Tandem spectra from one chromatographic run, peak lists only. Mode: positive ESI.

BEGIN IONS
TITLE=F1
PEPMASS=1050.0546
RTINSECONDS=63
979.9550 8
977.9810 10
963.6631 6
944.0096 9
792.0652 6
510.8528 8
367.2381 8
222.1000 3
158.9656 10
133.8414 3
131.0563 14
130.0537 14
129.0521 100
88.8710 11
49.9485 5
END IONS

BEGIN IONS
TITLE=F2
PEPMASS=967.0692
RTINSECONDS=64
965.3326 12
937.9455 8
925.9343 11
924.5782 6
924.4572 9
924.0639 5
923.9728 11
923.1204 10
923.0228 34
922.9369 9
922.2499 12
922.0091 100
917.8793 11
911.3489 8
894.1280 12
861.0254 8
807.7245 8
770.8475 11
733.9044 14
638.2194 10
469.0228 8
291.1307 10
224.0322 16
107.9646 17
END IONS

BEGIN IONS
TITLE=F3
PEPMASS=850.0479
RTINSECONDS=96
816.1232 5
813.2319 8
813.1581 6
812.0745 9
809.9978 12
809.0396 13
808.9916 20
808.0009 100
747.2547 18
721.9896 7
671.8392 8
660.3953 16
658.7903 13
627.8945 14
625.3188 12
587.2576 10
571.9021 5
549.4672 6
526.9557 8
399.0147 5
297.1208 9
END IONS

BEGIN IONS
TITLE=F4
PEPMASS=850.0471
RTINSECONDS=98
850.0356 10
813.8564 11
813.1129 15
811.0938 7
809.9720 11
809.0515 17
808.9916 14
808.0093 100
805.5262 6
739.1058 6
725.8826 5
725.8451 10
618.0296 13
589.8698 16
496.8223 12
489.8338 9
483.9669 16
448.0445 18
283.0515 13
247.1307 12
END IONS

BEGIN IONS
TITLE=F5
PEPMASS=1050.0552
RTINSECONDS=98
1006.6948 4
972.8481 6
958.9006 6
944.9500 8
943.9861 16
866.8521 4
795.8738 8
628.8125 7
410.1671 8
140.0880 5
131.0610 12
130.8743 8
130.0557 31
129.0520 100
END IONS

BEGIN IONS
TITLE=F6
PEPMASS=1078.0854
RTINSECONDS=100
958.8627 14
944.0286 8
899.9450 10
894.8477 10
870.7403 12
770.7254 15
757.9660 7
619.5934 12
393.2945 8
261.1169 18
243.9495 16
227.0958 15
159.1213 12
158.0840 16
157.0841 100
157.0469 21
156.8100 15
155.0456 15
154.0485 41
132.9817 16
END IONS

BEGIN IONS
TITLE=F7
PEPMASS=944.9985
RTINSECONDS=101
944.9971 100
916.9444 76
899.7241 66
821.5612 36
816.7822 100
813.1914 51
810.7076 63
741.7965 41
706.9717 68
701.6637 61
650.8655 44
591.8622 95
505.8050 56
451.4881 92
158.0864 69
157.0868 68
151.9875 49
END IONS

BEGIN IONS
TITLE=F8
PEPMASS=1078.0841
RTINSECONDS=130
905.6501 5
866.8281 7
856.9073 7
805.8985 13
805.8307 12
413.2642 10
167.0632 12
159.0862 12
158.0879 21
157.1118 9
157.0842 100
157.0470 10
END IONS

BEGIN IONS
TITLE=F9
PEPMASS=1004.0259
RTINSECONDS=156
957.9151 5
945.9905 7
945.0065 17
943.9896 100
872.0222 10
857.7763 19
821.7219 8
804.7991 7
802.1803 9
626.0908 5
578.0776 12
437.9873 17
158.0863 14
157.0870 11
END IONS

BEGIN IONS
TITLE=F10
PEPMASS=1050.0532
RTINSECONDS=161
1006.9349 8
944.1183 7
944.0143 15
871.9633 6
842.7924 7
831.6555 11
826.2407 3
826.0234 6
823.0859 10
818.0805 5
808.1437 4
755.1150 10
715.9864 5
427.2498 4
316.9396 5
273.1748 9
198.0586 9
147.0675 10
130.0577 17
129.0524 100
115.0332 6
END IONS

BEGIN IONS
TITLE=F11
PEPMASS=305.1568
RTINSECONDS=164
305.1594 100
280.9458 10
280.8991 8
270.9588 10
267.0386 8
259.9157 11
244.0367 12
243.1607 12
234.9361 8
223.9369 10
222.9433 7
217.9261 8
214.9222 12
211.1344 9
211.0621 8
200.0943 14
200.0351 10
196.1139 12
196.0832 7
173.0556 10
168.9567 8
161.1360 8
152.0543 12
151.0008 9
149.0143 8
145.0255 11
140.9442 10
132.0219 8
129.9015 9
128.9822 8
127.8816 11
118.9161 8
112.0515 10
109.0010 11
105.0705 14
95.0597 8
END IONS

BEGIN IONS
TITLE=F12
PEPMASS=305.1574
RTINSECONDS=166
305.1545 100
303.3691 3
303.1819 9
303.1403 8
270.1338 7
259.1237 9
254.9249 6
247.0898 11
237.9906 9
235.9407 8
234.9269 6
214.9192 6
207.0709 10
202.9533 8
192.9108 7
187.0571 7
186.0676 9
184.9400 11
181.0257 9
175.9791 8
173.0084 9
170.0527 10
155.0670 10
152.0567 6
148.0852 4
143.1525 9
139.0087 12
130.9971 8
109.0986 3
98.0576 10
97.0766 7
END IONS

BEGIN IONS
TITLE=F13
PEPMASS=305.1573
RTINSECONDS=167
305.1569 100
285.1007 6
274.7755 6
262.9307 7
262.8952 6
256.0032 5
247.9759 9
245.9149 8
240.9746 9
235.0764 5
216.9224 6
201.0412 7
198.9697 11
195.8408 4
195.1034 5
192.9550 9
178.8287 9
175.0247 8
173.0870 6
171.0611 8
167.0992 7
154.8994 4
153.9028 6
150.8908 11
148.0876 6
141.0529 8
139.0510 10
136.1143 3
135.1131 8
131.0860 8
129.1009 8
121.1072 8
121.0305 9
103.0141 9
100.9900 7
END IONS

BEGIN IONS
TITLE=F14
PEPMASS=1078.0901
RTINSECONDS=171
1019.7246 6
986.8389 9
925.7763 8
848.7471 7
803.9559 7
601.8342 4
560.8802 11
339.1035 7
167.8796 6
159.0911 9
158.0877 13
157.0837 100
END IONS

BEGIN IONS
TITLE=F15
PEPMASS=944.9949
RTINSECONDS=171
944.9838 100
943.3591 44
942.7173 24
841.5786 71
791.7853 46
762.5920 68
750.9036 51
683.9532 62
441.2917 42
313.1525 71
303.1888 90
217.0924 65
111.0488 79
END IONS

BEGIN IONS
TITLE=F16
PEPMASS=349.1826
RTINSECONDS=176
349.1832 100
347.1698 10
314.7360 10
313.2056 14
312.1006 12
295.0421 8
282.1548 13
279.0312 12
265.0586 11
256.0575 11
255.0490 16
253.0632 11
252.1238 9
247.1431 12
237.1285 8
237.0672 10
233.1065 15
231.1031 8
230.0809 10
228.0778 11
219.0440 13
214.9106 12
203.1066 14
196.9230 10
195.1091 9
187.0518 17
184.0724 10
175.0327 11
158.9332 11
157.0894 11
157.0445 12
145.0231 13
129.0772 16
128.0325 14
120.9277 9
95.0597 13
END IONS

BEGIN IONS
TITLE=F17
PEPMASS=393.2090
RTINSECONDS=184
393.2087 100
383.3571 3
376.1051 3
346.9918 3
324.9614 4
317.1627 3
315.8845 3
303.1821 3
303.0123 2
293.0797 3
281.1795 3
276.1369 2
275.1485 3
268.8271 3
267.1753 3
260.1886 2
258.9216 2
254.0805 3
248.9360 4
233.1125 3
227.0150 4
223.0474 3
221.0308 3
215.0069 2
208.0631 2
205.9528 3
204.0607 2
202.0670 3
195.1119 3
179.0338 4
175.0011 4
163.0288 4
160.8911 4
151.0840 4
149.0228 9
142.0617 4
END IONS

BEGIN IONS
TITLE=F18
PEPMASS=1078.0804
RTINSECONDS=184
1000.8369 13
942.6447 7
885.8872 9
881.3379 16
841.3539 14
740.1123 6
732.9935 7
730.8022 10
532.8701 11
455.2938 8
433.9438 4
432.9039 12
293.1717 7
233.0822 12
204.0891 11
160.9694 17
158.0840 23
157.0832 100
157.0501 13
155.9540 5
154.0783 9
END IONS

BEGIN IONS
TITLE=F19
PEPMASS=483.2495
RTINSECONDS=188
450.5114 14
450.4776 12
443.8578 13
438.2405 12
437.2386 16
421.1764 11
412.1826 23
411.2554 11
411.1928 20
408.0330 11
395.9747 11
394.1748 11
391.2209 12
361.4221 12
361.2027 11
360.8775 11
345.1660 11
340.1876 16
324.1610 23
299.6918 12
296.1194 11
282.1878 10
282.1396 32
279.9157 11
278.2434 14
245.0813 11
244.1639 13
229.1366 28
228.1319 76
227.1009 15
213.0896 26
185.0921 39
183.1121 12
157.0943 31
152.0541 11
131.0807 100
END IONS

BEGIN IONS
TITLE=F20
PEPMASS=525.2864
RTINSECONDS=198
525.2882 100
469.2385 5
432.8625 6
425.2897 5
423.0272 6
418.0196 6
400.8893 6
391.9974 8
379.2263 6
377.9059 7
370.8591 7
368.4561 11
356.9607 11
354.1649 6
353.9664 9
342.0750 9
338.1040 9
337.9320 8
329.0678 8
317.9110 5
299.1757 9
298.9211 6
298.0511 7
279.1841 6
266.1159 6
264.1360 7
249.1276 7
243.1329 6
217.1249 6
204.1403 9
201.1317 6
183.1447 8
158.9608 7
157.0894 7
155.0854 6
129.0546 6
END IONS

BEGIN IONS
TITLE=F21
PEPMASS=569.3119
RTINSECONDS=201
569.3168 100
551.1105 11
548.0686 6
531.2451 6
527.9293 13
477.7479 6
471.0465 6
465.8432 8
433.8195 7
432.9743 8
419.9750 6
413.2603 8
400.1445 11
383.2325 8
380.9334 7
373.2045 9
363.2904 7
357.8938 11
353.1207 7
350.0235 6
342.9221 6
327.1608 9
325.1194 6
320.8595 8
316.1464 7
298.1370 8
292.0653 7
291.0934 6
276.0472 6
260.9500 8
253.1171 10
201.1176 8
175.1064 10
160.9871 7
129.0931 8
102.0569 7
END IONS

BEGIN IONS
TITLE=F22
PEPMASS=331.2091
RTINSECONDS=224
331.2082 100
329.2084 11
317.0668 20
312.9588 18
296.2019 14
293.9251 20
284.0264 17
263.0759 14
261.1363 17
243.1824 10
242.0138 14
227.1258 12
223.0651 10
217.1013 21
215.0943 18
214.9338 12
191.0247 14
190.9367 11
181.9856 18
178.9378 15
170.0241 16
168.9359 17
167.0375 18
166.0333 14
158.9632 13
149.0580 24
147.1181 15
144.9631 21
143.0930 19
136.0052 13
127.0053 18
126.1276 19
116.9299 13
110.0841 20
106.9989 14
95.0538 23
END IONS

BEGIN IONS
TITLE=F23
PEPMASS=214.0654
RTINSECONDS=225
210.9870 15
207.0538 18
206.0527 17
199.0404 42
197.0431 16
195.1841 14
195.0618 15
194.9423 21
188.1530 14
188.1170 17
186.9619 15
175.1097 15
174.1027 15
169.9310 17
167.1482 19
167.0941 59
167.0221 15
161.0954 14
160.0868 100
155.0482 23
147.0767 18
146.0814 17
140.0432 16
138.0671 19
132.0660 49
131.9533 18
117.0505 14
116.0514 14
113.9598 17
101.9481 15
100.9921 15
END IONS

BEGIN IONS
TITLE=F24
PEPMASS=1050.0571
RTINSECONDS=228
1004.2331 7
945.0290 4
943.9717 4
841.8561 8
841.0248 3
836.8801 5
807.7754 8
804.0691 5
732.9125 5
694.8118 8
637.0836 7
603.8673 5
374.2508 6
309.1961 8
226.9520 6
218.9244 9
170.0787 8
158.9707 10
158.0587 7
130.0536 18
129.0714 9
129.0512 100
END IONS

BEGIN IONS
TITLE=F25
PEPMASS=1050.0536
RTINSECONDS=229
1029.3895 10
982.7307 11
981.2402 5
956.8437 10
944.9686 8
944.0695 5
944.0206 7
938.0010 9
926.3831 20
820.7695 6
804.7922 12
757.9999 9
755.7715 8
742.8278 9
713.8527 4
534.1852 7
509.2310 8
380.9142 13
350.9812 6
296.0036 6
294.9363 10
180.8198 4
176.9946 9
175.9767 13
130.0968 4
130.0560 10
129.1158 4
129.0514 100
END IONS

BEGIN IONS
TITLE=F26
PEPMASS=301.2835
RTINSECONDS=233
282.2448 15
262.9338 7
262.1535 11
252.9108 14
234.9940 12
229.0343 11
228.9952 9
228.2532 11
227.2487 11
226.0802 13
211.2235 26
210.2212 100
209.0689 14
208.2093 11
199.1690 8
198.9135 15
194.9311 10
194.8949 13
189.0438 11
185.9983 16
184.0803 21
182.1869 10
163.0947 11
162.9245 7
157.9235 10
157.8960 14
149.1308 12
145.0199 12
143.9799 20
135.0021 11
112.9232 12
107.0895 12
104.9053 13
END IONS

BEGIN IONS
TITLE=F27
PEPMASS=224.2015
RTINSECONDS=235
224.2001 100
215.2029 20
211.2386 6
210.1813 40
209.1755 14
208.2095 11
201.0159 22
195.0229 13
194.9757 13
187.0272 15
185.9809 21
182.9939 17
182.9050 14
179.1456 18
177.0448 14
169.9204 12
166.9578 17
165.0910 7
160.9845 15
160.9037 20
149.0192 20
140.0008 16
137.9713 14
134.9490 21
131.0815 13
131.0018 18
127.9762 11
126.9740 18
125.0527 22
124.9926 16
120.9999 13
119.9710 16
113.0439 13
106.0705 17
101.9500 37
END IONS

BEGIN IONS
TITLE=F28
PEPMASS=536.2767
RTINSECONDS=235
526.2021 10
519.2819 10
516.2472 8
482.7591 11
481.8369 11
438.1661 12
434.2216 9
433.9539 10
387.9494 10
381.0305 8
361.8806 10
358.9185 10
356.9042 8
352.9785 9
343.0106 10
321.9763 9
317.2123 9
310.8817 8
298.8858 9
291.1986 8
273.1812 11
253.1424 8
233.1556 16
223.0890 8
219.1412 12
215.1470 10
204.0664 8
203.0672 18
202.0641 100
195.0480 11
185.0430 8
156.0583 9
137.0984 11
129.0682 10
128.0415 13
98.0064 9
END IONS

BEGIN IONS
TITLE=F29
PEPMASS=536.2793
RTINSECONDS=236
519.2676 10
518.2658 18
449.1402 8
431.0011 9
376.9894 8
369.0356 9
367.0134 9
362.1986 8
340.9348 12
340.1252 8
330.9296 9
317.2052 9
316.8827 9
312.9097 8
304.9658 8
289.1746 10
233.9458 9
221.1491 8
219.0940 9
211.1200 9
204.0646 10
203.0667 18
202.0645 100
195.0674 9
192.8970 11
187.0299 9
171.0612 10
171.0143 10
161.1361 12
158.0412 8
156.0559 9
154.9961 9
149.0993 10
141.0470 10
140.0808 9
134.9929 9
END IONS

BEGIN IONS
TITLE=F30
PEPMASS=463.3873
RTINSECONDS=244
463.3898 100
447.3746 10
446.3832 11
445.3708 11
443.3930 10
428.4556 10
417.3727 10
417.2507 10
417.0312 12
407.2057 11
404.1913 13
361.8842 10
360.0428 12
329.2409 10
317.9073 10
311.9950 10
307.1034 15
295.1513 14
292.9774 16
291.0118 15
240.2091 16
238.1684 11
238.0579 10
232.9211 11
231.0296 11
229.0133 11
225.1088 11
209.0690 9
207.1024 12
204.9543 10
171.0846 12
148.0412 11
130.0808 10
124.0798 12
120.0800 10
107.0607 12
END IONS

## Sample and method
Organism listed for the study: Scleractinia
MS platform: maXis
Preparation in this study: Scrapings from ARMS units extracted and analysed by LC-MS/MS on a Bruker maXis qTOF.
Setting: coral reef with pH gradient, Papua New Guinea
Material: ARMS unit scrapings
Method: maXis qTOF LC-MS
Dataset: Papua New Guinea pH gradient ARMS
Tags: marine, coral, ARMS
